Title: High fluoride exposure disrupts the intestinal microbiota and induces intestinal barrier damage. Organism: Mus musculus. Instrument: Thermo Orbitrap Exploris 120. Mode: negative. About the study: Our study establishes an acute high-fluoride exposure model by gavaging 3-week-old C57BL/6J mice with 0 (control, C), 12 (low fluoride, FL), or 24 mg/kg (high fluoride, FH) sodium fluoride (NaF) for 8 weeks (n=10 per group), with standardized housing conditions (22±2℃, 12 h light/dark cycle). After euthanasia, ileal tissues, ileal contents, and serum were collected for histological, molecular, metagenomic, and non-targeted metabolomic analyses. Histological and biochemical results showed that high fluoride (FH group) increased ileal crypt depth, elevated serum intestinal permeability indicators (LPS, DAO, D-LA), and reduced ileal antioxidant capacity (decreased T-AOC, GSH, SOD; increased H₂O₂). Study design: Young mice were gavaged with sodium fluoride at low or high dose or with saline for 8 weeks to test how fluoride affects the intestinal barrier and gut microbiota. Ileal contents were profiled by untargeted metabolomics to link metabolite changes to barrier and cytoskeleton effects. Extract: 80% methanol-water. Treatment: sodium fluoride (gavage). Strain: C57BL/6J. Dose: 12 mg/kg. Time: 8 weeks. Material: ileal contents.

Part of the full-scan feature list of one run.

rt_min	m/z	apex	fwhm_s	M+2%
6.33	100.9291	6.0e5	6	-
6.33	144.9162	4.3e5	9	-
6.34	405.3000	3.1e6	2	5
6.34	505.2253	5.9e5	2	-
6.34	116.9211	5.9e5	8	-
6.34	430.3317	4.9e5	4	-
6.34	611.4881	6.3e5	3	-
6.35	424.2847	3.5e6	2	5
6.35	524.2102	1.5e6	2	9
6.35	621.3997	1.1e6	3	-
6.35	460.2615	4.6e5	2	44
6.36	100.9299	6.7e5	5	-
6.36	144.9164	4.5e5	4	-
6.36	715.2480	5.8e5	6	-
6.36	420.1154	4.6e5	2	32
6.37	449.1470	5.7e5	3	41
6.37	605.2942	5.3e5	4	-
6.37	443.2998	4.2e5	2	-
6.37	144.9164	4.0e5	8	-
6.37	551.3069	4.9e5	6	-
6.38	479.3369	7.0e5	2	-
6.38	469.3098	6.8e5	2	-
6.38	433.3310	5.4e5	2	-
6.38	444.3109	2.6e6	2	5
6.38	356.1856	2.0e6	2	-
6.38	390.2999	5.1e5	2	-
6.38	544.2358	5.1e5	2	-
6.41	453.1939	2.0e6	2	8
6.41	467.2824	1.5e6	15	-
6.41	465.2679	7.9e5	11	-
6.41	471.3094	5.3e5	3	-
6.41	389.2451	1.0e6	3	-
6.42	565.2353	5.8e5	2	-
6.42	431.2584	5.0e5	2	-
6.43	382.2952	8.0e5	2	-
6.44	438.0580	9.9e5	2	108
6.44	396.1155	9.8e5	2	33
6.44	375.1469	6.7e5	2	-
6.44	638.3629	6.3e5	2	-
6.44	613.4049	6.2e5	4	-
6.44	165.0189	5.6e5	4	-
6.44	471.2774	5.0e5	4	-
6.44	84.9385	4.9e5	12	-
6.44	207.8363	4.3e5	3	-
6.44	862.6602	4.3e5	22	-
6.44	558.4645	4.1e5	8	37
6.44	439.2842	1.5e6	2	-
6.44	425.1468	4.2e5	3	-
6.45	369.3364	5.2e5	12	-
6.45	497.2755	4.4e5	4	-
6.45	611.4073	1.7e6	6	-
6.45	334.2510	7.2e5	2	34
6.45	623.4424	4.9e5	4	-
6.45	451.2712	4.0e5	6	-
6.46	609.4724	1.4e6	3	-
6.46	510.1977	8.1e5	2	-
6.47	351.2018	2.1e6	2	6
6.47	410.2724	1.0e6	3	-
6.47	353.1730	4.1e5	2	-
6.47	585.1974	4.1e5	3	-
6.49	703.5138	4.1e5	2	-
6.49	339.2143	1.3e6	3	-
6.49	608.3739	8.8e5	2	14
6.49	847.6657	6.2e5	2	17
6.50	543.4619	4.8e5	2	-
6.50	623.4151	2.4e6	3	10
6.50	116.9214	8.6e5	1	-
6.50	307.2039	5.2e5	3	32
6.51	338.2693	6.4e5	2	-
6.51	453.1939	5.6e5	2	-
6.52	474.3006	2.2e6	2	-
6.52	473.3263	9.5e5	3	-
6.52	285.2428	8.2e5	3	-
6.53	574.2266	8.1e5	3	14
6.54	400.2846	4.8e5	2	-
6.55	609.4725	7.5e5	2	-
6.55	100.9290	7.3e5	4	-
6.56	117.9284	3.6e6	8	-
6.56	327.2322	2.3e6	2	-
6.56	488.0735	1.7e6	2	84
6.56	378.3003	1.3e6	2	-
6.56	446.1311	1.3e6	2	30
6.56	327.1261	9.5e5	2	-
6.56	425.1627	5.6e5	2	-
6.56	492.0673	4.7e5	2	-
6.56	478.2256	4.5e5	2	-
6.56	738.3942	4.2e5	2	-
6.56	475.1627	6.5e5	3	27
6.57	102.9376	6.3e5	5	-
6.57	616.2051	5.9e5	3	-
6.57	806.5988	4.6e5	8	-
6.57	618.2025	4.3e5	3	-
6.57	100.9292	6.3e5	7	-
6.58	153.8682	1.1e6	16	-
6.60	360.2665	1.1e6	3	36
6.60	155.8653	7.2e5	13	-
6.60	370.2953	6.9e5	3	-
6.62	450.3004	2.7e6	2	5
6.62	550.2256	6.7e5	2	12
6.63	321.2193	5.4e5	16	-
